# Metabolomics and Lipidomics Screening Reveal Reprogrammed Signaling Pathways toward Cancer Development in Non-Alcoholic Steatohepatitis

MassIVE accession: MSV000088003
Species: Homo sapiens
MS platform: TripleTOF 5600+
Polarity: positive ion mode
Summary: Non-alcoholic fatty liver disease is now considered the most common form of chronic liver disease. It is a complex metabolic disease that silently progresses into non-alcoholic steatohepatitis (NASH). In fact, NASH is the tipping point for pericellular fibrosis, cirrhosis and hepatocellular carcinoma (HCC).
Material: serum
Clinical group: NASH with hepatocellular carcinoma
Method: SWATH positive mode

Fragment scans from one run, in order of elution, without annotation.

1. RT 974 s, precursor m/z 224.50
73.0633:22 79.0532:18 91.0521:21 93.0683:34 129.0661:21 140.9976:17 149.0216:100 159.0644:28 165.0539:27 195.1287:21 203.1403:19 205.1561:95 206.1568:17 207.1656:20 209.1518:20 214.2516:24 219.1738:38 220.1809:19

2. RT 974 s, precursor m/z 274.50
121.0296:4 149.0237:100 150.0264:12 205.0871:8 256.3014:11 270.2791:3

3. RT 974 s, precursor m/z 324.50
112.8945:22 125.0232:48 141.0573:27 167.0348:100 169.0503:88 191.1810:23 241.1097:42 243.1228:37 277.8947:23 285.2125:23 293.2109:23 302.3034:42 311.2339:22 312.3256:42 314.3418:29 315.1840:31 318.2972:48 320.2948:59

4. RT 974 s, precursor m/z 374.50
135.1110:13 149.0238:34 193.1014:24 257.0730:100 258.0753:18 267.0023:13 351.1967:16 352.2131:12 353.1447:21 353.2104:47 354.2116:15 355.0709:15 355.1560:15 358.2869:13 359.1532:23 365.2777:13 367.2444:12 371.2717:69

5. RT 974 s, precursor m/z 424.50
119.0847:28 273.0662:31 295.1006:23 355.1412:23 373.1560:24 377.1655:27 389.2743:31 401.2212:22 403.2207:23 407.2747:28 408.2866:38 409.1856:47 409.2735:25 415.1208:100 416.1282:23 419.2163:26 420.2707:23 422.2741:23

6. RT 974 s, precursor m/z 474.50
104.1057:28 127.0743:20 147.0649:24 184.0725:100 341.0164:66 429.0867:47 430.0901:19 445.1213:76 446.1199:24 447.1155:24 453.1680:63 457.2850:21 461.2336:25 463.2436:29 464.2972:25 465.1227:43 466.3028:43 467.2928:22

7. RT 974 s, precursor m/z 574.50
239.1494:46 337.2761:56 466.2964:100 535.3901:33 552.2906:33 553.2844:45 554.2843:40 557.2980:41 559.2052:60 559.2814:35 560.2105:74 561.3312:51 562.3373:33 563.3379:47 565.3668:33 566.3712:55 569.2988:45 570.3208:34

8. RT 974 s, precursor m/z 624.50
221.0845:18 355.0719:57 356.0735:20 357.0679:17 361.2761:27 601.3813:17 603.2955:41 604.3262:16 610.1833:100 611.1860:65 612.1872:43 613.1777:18 613.3063:18 616.1691:18 617.3636:60 618.3680:28 619.3411:25 622.3237:22

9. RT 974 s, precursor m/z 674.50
341.0156:35 371.2267:31 429.0841:54 645.4023:24 653.3031:30 654.4649:24 655.3326:28 657.3462:37 659.2532:100 659.3290:23 660.2642:44 660.4466:40 661.2416:45 661.3920:100 662.3878:46 663.4006:63 664.1604:25 672.3156:23

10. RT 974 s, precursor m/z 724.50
399.1477:21 415.1202:22 702.2524:19 703.2892:19 703.3487:19 703.3945:21 704.3482:23 705.4327:73 706.4083:27 707.4171:28 708.4278:21 709.4047:100 710.4282:32 711.4030:32 717.2309:33 717.3460:22 718.3806:33 722.3681:26

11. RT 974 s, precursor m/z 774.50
415.1234:61 503.1032:44 750.4501:61 751.4531:68 754.4312:100 755.3481:44 757.3855:81 758.2288:81 758.3804:41 759.2314:93 760.2421:65 761.2175:44 761.4363:52 762.3904:40 765.3809:41 766.3850:40 769.4707:60 772.5573:98

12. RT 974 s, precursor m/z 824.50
415.1159:42 795.4730:38 802.3680:66 806.3895:62 807.4293:53 808.5695:48 810.4656:37 811.4602:53 813.4844:83 813.5734:41 814.4788:74 815.4844:44 816.5662:94 817.5539:57 818.3830:41 818.5928:37 819.3740:100 821.3668:37

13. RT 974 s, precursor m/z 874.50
602.4788:33 851.4532:28 853.4538:60 855.5060:33 857.3536:84 857.5649:28 858.5060:26 859.4420:40 860.5970:100 861.4554:43 861.6129:51 863.3952:47 863.4589:34 864.3121:29 864.7772:35 865.4284:40 867.4205:40 872.9279:26

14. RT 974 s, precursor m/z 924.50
692.3674:44 780.2955:41 826.2697:36 901.4456:70 904.6290:72 905.5219:42 905.5941:42 906.2518:38 907.2468:40 912.2318:38 912.4791:38 912.5568:68 917.3208:77 918.3572:100 920.4828:34 921.0225:38 921.9946:53 922.5257:56

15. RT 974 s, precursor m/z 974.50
416.2182:58 740.3035:56 900.2104:56 951.2595:47 952.4926:68 954.1895:47 960.1516:69 960.4603:100 962.1964:61 963.4769:50 967.0153:48 968.5167:64 969.5679:85 970.5609:96 971.5188:64 972.1344:79 972.3823:58 972.7197:48

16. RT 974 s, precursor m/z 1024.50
416.2107:100 556.2568:55 702.3415:52 859.4116:41 1001.5804:50 1007.5361:50 1008.1014:65 1010.6095:65 1011.5361:90 1013.4577:45 1013.6518:45 1014.6507:53 1015.5814:88 1018.0098:45 1018.7592:65 1019.4657:45 1019.9302:40 1022.2394:55

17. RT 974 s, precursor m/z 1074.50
1051.5446:39 1053.3861:72 1053.6064:100 1055.5337:73 1056.6619:37 1057.2985:40 1057.6353:42 1059.2947:36 1060.3900:79 1060.9948:42 1062.0714:73 1062.3062:67 1062.9598:49 1063.5078:36 1064.1241:42 1067.4064:55 1067.8374:37 1071.2657:55

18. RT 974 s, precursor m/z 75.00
51.0234:5 53.0020:17 53.0382:7 55.0547:5 57.0601:4 58.0323:6 58.0645:5 59.0491:100 60.0520:9 60.0793:9 61.0285:12 65.0358:9 67.0543:4 69.0464:28 70.0489:3 70.0644:7 72.0472:5 72.0805:9

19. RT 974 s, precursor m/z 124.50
58.0645:52 59.0486:27 59.0714:18 65.0376:17 72.0794:12 73.0634:26 77.0359:10 79.0542:10 81.0682:14 86.0575:10 89.0569:9 91.0535:17 93.0563:11 114.0890:9 118.0850:100 119.0855:12 121.0273:12 122.0952:18

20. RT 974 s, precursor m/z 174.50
73.0659:35 115.0538:21 133.0670:20 135.0450:57 135.1034:40 146.0747:26 149.0243:87 150.0293:23 151.1203:22 152.0597:21 157.0863:29 158.1558:100 162.1136:46 163.0399:30 163.1184:22 166.0895:22 170.0965:30 171.1489:30

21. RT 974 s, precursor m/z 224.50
91.0523:29 93.0687:24 129.0711:23 145.0988:20 148.1157:22 149.0242:100 155.0717:21 159.0659:26 163.0413:26 165.0553:27 205.1599:75 207.1676:25 209.1598:27 214.0900:25 214.2551:25 217.1063:23 219.1779:31 220.1812:24

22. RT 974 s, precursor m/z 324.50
112.8945:46 125.0213:57 135.1158:34 167.0331:100 169.0480:100 197.9242:30 241.1042:59 243.1183:33 277.8922:41 279.2315:52 279.8896:33 295.2254:36 302.3062:41 303.2029:41 312.3259:61 315.1736:35 318.2966:57 320.2928:61

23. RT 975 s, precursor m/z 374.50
135.1151:13 149.0218:40 157.0995:15 193.0972:21 201.0468:16 257.0712:100 258.0759:22 351.1956:36 353.1364:33 353.2069:66 354.2142:16 355.0701:27 355.1488:23 358.2878:13 359.1535:27 367.2484:13 371.2733:74 372.2833:23

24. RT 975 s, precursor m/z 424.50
119.0860:20 149.0217:24 273.0655:44 373.1523:46 377.1651:29 401.2055:30 403.2737:24 405.2744:24 407.2760:28 408.2848:38 409.2709:41 411.2575:23 414.3102:31 415.1247:100 416.1234:36 419.2873:22 420.2482:23 421.2423:20

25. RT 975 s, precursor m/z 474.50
104.1064:22 127.0749:19 184.0742:100 221.0833:17 341.0193:54 342.0215:19 415.3099:18 429.0862:39 445.1210:45 446.1227:32 447.1161:16 453.1642:47 459.2826:16 462.1456:16 463.2479:17 465.1233:25 466.3039:41 467.2925:23

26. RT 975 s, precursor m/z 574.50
337.2733:41 466.2973:100 535.3885:29 551.3019:31 552.3911:28 555.2910:38 557.0968:41 557.2803:32 559.2036:63 560.2006:49 561.1973:30 561.3401:32 566.3873:38 567.2838:35 568.3851:38 569.2831:36 572.2998:27 572.3921:38

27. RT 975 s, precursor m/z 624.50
221.0828:20 355.0714:62 356.0673:27 357.0686:16 361.2732:27 601.3440:35 603.3025:31 604.3188:22 610.1866:100 611.1820:66 612.1804:52 613.1811:19 613.3282:15 616.1655:17 617.3600:48 618.3715:16 619.3625:18 621.3065:19

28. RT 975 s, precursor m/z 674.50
341.0171:24 429.0870:47 652.3947:27 655.3463:27 657.3441:31 659.2524:55 660.4370:22 661.2547:24 661.3933:100 662.4086:33 663.3081:24 663.3860:46 664.3280:29 665.3185:25 667.3101:28 669.2944:23 671.3369:22 672.4517:27

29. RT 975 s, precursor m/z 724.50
399.1456:41 701.3676:35 702.3716:24 704.4773:49 705.3986:32 705.4500:30 706.4308:36 707.4222:65 708.4482:26 709.4084:100 710.4136:42 712.4400:25 715.3407:25 716.3210:36 717.2242:43 718.4152:27 718.5156:41 719.3961:32

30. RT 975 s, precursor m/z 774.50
281.0541:34 399.1513:31 415.1372:41 751.4156:41 754.4390:51 755.4223:33 758.2258:100 759.2269:77 759.4124:43 760.2243:69 761.4247:35 762.4088:32 764.2235:34 764.4382:47 769.4484:97 770.4437:32 771.4292:33 772.5488:84

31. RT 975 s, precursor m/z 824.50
415.1196:25 503.2961:30 760.3799:24 791.3126:22 802.4976:26 805.3965:26 806.4399:36 807.4276:35 807.4996:24 808.9050:25 815.4991:30 816.5740:100 817.3295:23 817.5803:50 818.4442:25 819.3849:38 820.3920:24 822.6865:22

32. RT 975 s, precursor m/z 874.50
657.4695:38 836.5463:35 852.4662:58 854.4699:36 857.3812:100 857.5607:38 858.3694:34 858.6066:42 859.3679:46 860.5832:76 861.4777:34 861.6121:58 861.9632:36 862.5983:48 863.1909:36 864.2493:40 864.3918:64 871.4824:44

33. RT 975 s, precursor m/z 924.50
692.3583:86 754.3480:56 768.3097:69 901.5463:71 902.3636:55 904.5759:62 905.4224:56 907.4078:56 908.3865:87 908.4803:72 909.4116:62 910.2582:56 913.4241:75 917.0745:56 917.3903:56 918.4074:75 920.4903:75 921.5063:100

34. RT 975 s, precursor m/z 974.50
678.4105:39 951.4799:91 952.5139:46 954.4877:42 956.1510:64 956.5267:35 959.4196:53 962.5435:71 963.5073:62 965.5136:45 965.5817:36 967.5523:47 968.4911:100 969.5858:45 970.5909:44 971.9465:54 972.1358:36 972.5842:53

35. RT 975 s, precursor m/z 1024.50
248.1271:38 972.1481:52 1001.2758:47 1003.5338:57 1004.2427:47 1008.5432:50 1009.5846:79 1010.5608:42 1014.2591:47 1014.6291:55 1015.3502:69 1016.2255:42 1016.6667:32 1018.5445:34 1018.6115:64 1019.4247:34 1019.7266:100 1021.5854:32

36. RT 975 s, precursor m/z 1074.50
416.2128:38 532.2751:40 957.9523:46 1052.6200:49 1053.5223:49 1053.8767:38 1054.5469:60 1055.5476:100 1059.6477:43 1062.5858:63 1062.7416:49 1062.9343:60 1063.5452:49 1064.5472:38 1065.5293:38 1070.5946:85 1072.3033:38 1072.3773:38

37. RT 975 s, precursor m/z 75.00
51.0220:9 53.0030:11 53.0400:9 55.0554:12 57.0352:5 58.0673:6 59.0504:100 60.0523:14 60.0814:9 61.0292:13 61.0419:3 69.0456:15 70.0652:17 72.0817:11

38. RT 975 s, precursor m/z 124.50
51.0226:8 58.0654:46 59.0492:30 59.0712:19 65.0382:14 72.0802:18 73.0634:23 77.0390:10 91.0544:11 93.0469:10 108.0784:9 109.0704:7 114.0914:8 118.0853:100 119.0886:19 120.0797:8 121.0305:9 122.0957:15

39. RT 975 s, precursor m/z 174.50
73.0621:42 77.0358:30 84.9585:24 91.0518:42 93.0684:31 105.0672:42 107.0484:30 112.8944:30 121.0261:24 133.0647:27 135.0439:65 149.0234:100 157.0938:30 158.1523:100 162.1128:32 163.0390:24 170.0942:30 171.0913:31

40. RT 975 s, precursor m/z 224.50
55.0548:21 91.0548:22 93.0699:24 95.0850:19 129.0679:18 133.1016:20 145.1024:23 149.0241:100 159.0675:29 165.0547:19 177.1303:19 205.1599:96 207.1634:26 209.1601:18 217.1122:37 219.1774:29 220.1809:44 222.1141:24

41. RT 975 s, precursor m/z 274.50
121.0278:4 149.0228:100 150.0257:13 201.0471:3 205.0863:7 256.3001:11

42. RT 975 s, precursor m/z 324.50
69.0693:26 93.0674:26 95.0837:28 112.8940:27 125.0202:93 141.0524:34 149.0213:31 167.0323:100 169.0475:48 197.9226:50 199.9250:26 241.1035:28 249.1838:25 265.2075:27 277.8911:44 312.3242:56 318.3008:39 320.2972:42

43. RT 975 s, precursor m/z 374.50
149.0227:38 193.1032:22 201.0458:15 257.0721:91 351.1937:24 353.1372:34 353.2092:73 354.2137:16 355.0731:16 355.1551:16 358.2884:16 359.1546:23 359.2818:14 363.2631:21 367.1766:14 367.2403:17 371.2724:100 372.2721:29

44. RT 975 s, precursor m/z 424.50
112.8955:24 149.0239:28 185.1191:33 273.0692:32 371.2590:27 373.1589:34 377.1718:35 379.2779:25 401.2188:32 407.2077:26 407.2767:30 408.2835:25 409.1914:25 414.2987:33 415.1247:100 419.2242:23 420.2570:23 422.2592:25

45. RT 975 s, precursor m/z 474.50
104.1076:19 127.0754:22 147.0668:20 184.0726:100 341.0152:55 342.0226:19 429.0896:36 445.1213:54 446.1233:17 453.1709:41 461.2262:23 464.3079:25 465.1260:39 465.3145:19 466.3015:52 467.2985:23 469.2570:18 470.3416:17

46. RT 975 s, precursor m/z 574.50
337.2734:40 466.2970:100 467.3003:34 535.3852:39 552.3999:36 556.2734:31 557.3650:37 559.1952:53 559.3325:35 560.2100:49 561.3203:64 563.3433:51 564.3908:28 565.3261:32 567.2847:30 569.2937:51 570.4310:28 571.3361:29

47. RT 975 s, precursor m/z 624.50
221.0842:22 281.0495:14 355.0693:59 356.0705:26 357.0683:18 361.2743:28 601.3251:28 603.2981:48 604.3049:18 607.3686:14 610.1804:100 611.1850:71 612.1797:59 613.1866:30 613.3361:17 615.3282:19 617.3651:56 619.3658:26

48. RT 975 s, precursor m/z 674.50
341.0180:25 429.0897:35 430.0826:20 653.3307:31 655.2925:18 656.3542:26 657.3528:27 659.2606:59 660.2396:18 660.4663:27 661.2513:27 661.3939:100 662.3831:32 663.3890:30 664.1539:23 664.3770:34 665.4117:25 671.2628:21

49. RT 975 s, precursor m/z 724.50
399.1534:32 701.2575:26 701.3608:31 703.4094:45 705.4159:100 706.3416:21 706.4103:24 707.4235:46 708.4222:21 709.3307:23 709.4152:92 710.4204:41 711.4266:30 713.3147:37 714.3145:30 717.2189:26 717.4857:29 722.4348:36

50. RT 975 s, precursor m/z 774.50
399.1492:21 415.1186:32 753.4667:28 754.4288:56 755.4208:34 756.4226:35 757.4109:23 758.2197:72 759.2211:48 760.2238:51 761.2036:35 761.4372:25 768.5016:26 769.4308:30 771.4268:25 772.2822:22 772.5427:100 774.5110:33

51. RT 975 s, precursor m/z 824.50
803.3736:55 804.3707:41 810.3816:38 810.4946:44 813.4693:35 814.4712:63 816.3769:39 816.4424:32 816.5696:100 817.3536:45 817.5731:57 818.5048:31 819.3749:69 819.5090:34 820.3950:40 820.4609:31 821.4590:55 822.5061:40

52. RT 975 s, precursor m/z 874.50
532.2816:24 639.5047:18 644.4362:19 660.4660:24 722.3611:20 857.3788:100 857.4377:35 857.5676:46 859.4067:52 860.5922:72 862.5165:40 863.4256:51 864.5117:25 864.6520:28 865.4197:18 865.8734:21 865.9934:21 870.5333:23

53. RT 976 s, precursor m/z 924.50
532.2812:74 770.2914:86 786.2775:55 901.3688:56 902.4981:73 903.5869:59 904.6531:60 905.5938:70 906.2821:73 906.4929:60 909.2787:70 915.3802:70 917.3075:67 919.4240:73 919.5186:100 920.3363:67 922.0266:81 922.9743:64

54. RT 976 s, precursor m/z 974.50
532.2955:37 842.2459:39 902.1841:46 951.4483:99 954.2654:68 955.5071:100 956.4699:94 957.4888:39 958.1216:42 959.2614:47 962.1757:58 964.5457:42 965.4987:95 965.5748:40 967.5476:61 969.1043:47 969.5539:37 970.5549:69

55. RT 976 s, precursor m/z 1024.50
702.3298:83 993.5153:68 1004.6033:68 1008.2950:68 1009.5840:72 1013.6115:91 1014.4996:95 1014.6181:77 1016.3353:82 1016.6113:86 1016.9775:68 1017.6067:82 1018.3110:91 1019.2477:63 1019.5304:63 1019.5865:100 1021.6018:96 1021.8653:69

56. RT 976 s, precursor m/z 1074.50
1051.7284:50 1052.0917:59 1052.8319:50 1053.1006:57 1055.5778:57 1056.4138:50 1057.6222:64 1058.4409:57 1058.6973:100 1059.5361:62 1061.5632:50 1062.6820:64 1063.2175:57 1065.1858:50 1065.5201:53 1068.5977:46 1069.5458:74 1070.4619:48

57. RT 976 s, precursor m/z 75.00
50.0127:6 51.0215:8 53.0003:16 53.0385:5 55.0517:7 56.0500:5 58.0636:4 59.0480:100 60.0459:10 61.0331:11 65.0323:3 69.0435:32 70.0451:3 70.0638:19 72.0444:6 72.0770:7

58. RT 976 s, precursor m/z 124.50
55.0528:7 58.0635:60 59.0471:20 59.0706:22 65.0373:17 72.0794:20 73.0631:21 77.0385:8 79.0505:9 91.0534:7 93.0535:7 107.0766:11 108.0783:9 109.0779:12 118.0847:100 119.0883:13 121.0286:16 122.0951:8

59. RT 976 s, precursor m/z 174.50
65.0400:24 73.0648:28 79.0548:22 105.0696:20 107.0538:38 121.0272:25 133.0670:30 133.0948:22 135.0438:60 135.1055:63 149.0235:58 149.1204:24 150.0302:24 158.1551:100 162.1134:55 163.1212:29 167.0842:26 172.0939:27

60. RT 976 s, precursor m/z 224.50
91.0552:16 93.0698:19 119.0849:20 121.0644:17 145.1004:18 149.0227:100 159.0649:37 163.0382:19 165.0562:27 177.0555:24 201.1633:16 205.1574:64 206.1591:17 207.1642:30 214.2532:22 217.1060:27 219.1752:39 220.1789:36

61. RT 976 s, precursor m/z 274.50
57.0693:4 121.0253:4 149.0218:100 150.0239:15 201.0444:5 205.0867:8 256.2985:11

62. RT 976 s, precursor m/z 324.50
125.0215:43 167.0320:100 169.0482:85 197.9260:46 241.1066:75 243.1205:45 277.8944:47 279.8889:37 295.2283:43 302.3064:42 307.2453:52 310.2394:48 312.3228:85 314.3402:36 315.1812:47 317.1142:46 318.2986:68 320.2963:58

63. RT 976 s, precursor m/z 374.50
135.1165:11 149.0239:44 157.1035:10 193.1042:12 257.0760:68 351.1951:22 352.2334:11 353.1459:27 353.2087:66 354.2168:11 355.1486:18 359.1576:13 359.2736:14 365.2758:15 369.1995:11 371.1455:13 371.2759:100 372.2769:32

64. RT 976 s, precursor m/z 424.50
119.0849:34 185.1153:84 273.0691:38 373.1569:57 373.2751:25 377.1652:39 385.2857:26 401.2079:37 403.2234:36 407.2860:30 408.2896:31 409.1724:31 410.2975:35 411.2547:32 414.3007:39 415.1218:100 416.1261:27 421.2439:38

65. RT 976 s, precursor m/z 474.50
104.1073:20 127.0748:18 147.0647:18 184.0740:100 341.0193:61 342.0153:18 429.0894:41 445.1217:70 446.1237:23 447.1205:20 453.1673:58 463.2440:23 464.2994:24 465.1269:38 465.3466:24 466.2950:73 467.2965:19 471.2587:21

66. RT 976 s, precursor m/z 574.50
337.2784:50 466.3020:100 467.3014:44 551.2975:66 552.4155:45 555.2969:52 557.2920:46 559.2032:92 559.3086:42 560.2083:64 561.3166:74 563.3406:75 566.3854:75 567.2879:46 568.2805:46 568.4052:44 569.2927:68 570.2750:53

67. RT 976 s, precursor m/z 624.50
221.0839:18 281.0541:16 355.0712:67 356.0738:26 357.0678:20 361.2738:28 603.2878:44 610.1837:100 611.1869:85 612.1899:63 613.1854:16 613.3447:18 614.3961:15 615.3408:19 616.3766:16 617.3509:59 618.3675:23 619.3566:17

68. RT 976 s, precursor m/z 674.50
341.0191:19 429.0891:50 643.4222:18 651.3086:19 653.3285:19 655.3375:24 656.3561:23 657.3450:33 659.2628:69 660.2753:61 660.4369:38 661.2525:34 661.3884:100 662.3923:40 664.2997:25 664.3971:21 665.3057:26 670.3136:25

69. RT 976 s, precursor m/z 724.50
416.2623:18 701.3636:27 702.3557:33 703.3635:31 704.4841:38 705.4089:93 706.4258:33 707.3821:19 707.4370:25 708.4551:21 709.4088:100 710.4185:60 711.4274:27 717.2244:46 717.3837:31 718.2248:32 719.3771:25 721.3779:22

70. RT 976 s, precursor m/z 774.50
415.1137:46 750.4604:40 751.3027:33 751.4614:54 754.4260:67 755.3552:28 755.4301:37 757.2139:25 757.3744:42 758.2229:56 759.2233:38 760.2195:63 762.3520:31 763.4113:31 763.5631:30 765.3598:30 769.4305:58 772.5377:100

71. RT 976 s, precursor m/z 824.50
803.5161:44 805.3776:63 806.3127:66 809.3732:93 810.4416:50 810.5002:42 813.4389:100 813.5350:72 815.5032:53 816.4673:75 816.5572:92 817.4304:44 817.5366:42 818.4334:42 819.3776:84 820.3802:53 821.3895:89 822.4412:64

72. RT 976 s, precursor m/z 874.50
449.1478:20 734.3657:21 850.5951:25 853.4652:32 856.5515:25 857.3910:100 858.4094:50 859.3935:58 860.4201:24 860.6002:72 861.5795:22 862.4922:33 863.4649:30 865.4429:46 866.5175:19 868.5229:20 871.5872:23 872.3741:25

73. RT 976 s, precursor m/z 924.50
533.2685:46 690.3716:62 752.3460:90 756.3346:85 808.3029:53 902.3218:59 904.5858:96 905.6085:71 906.2509:88 906.4710:56 906.5135:45 907.2437:51 913.4577:60 914.6688:100 915.4454:60 917.3553:65 917.4628:46 921.9998:45

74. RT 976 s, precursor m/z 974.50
532.2742:52 918.1843:71 951.4590:91 953.4780:100 954.1232:48 955.6855:60 956.4497:66 958.1656:60 960.5474:54 961.4852:61 962.1491:58 963.4506:61 965.5690:90 966.4966:72 968.5861:73 970.1496:70 970.5873:94 971.5677:55
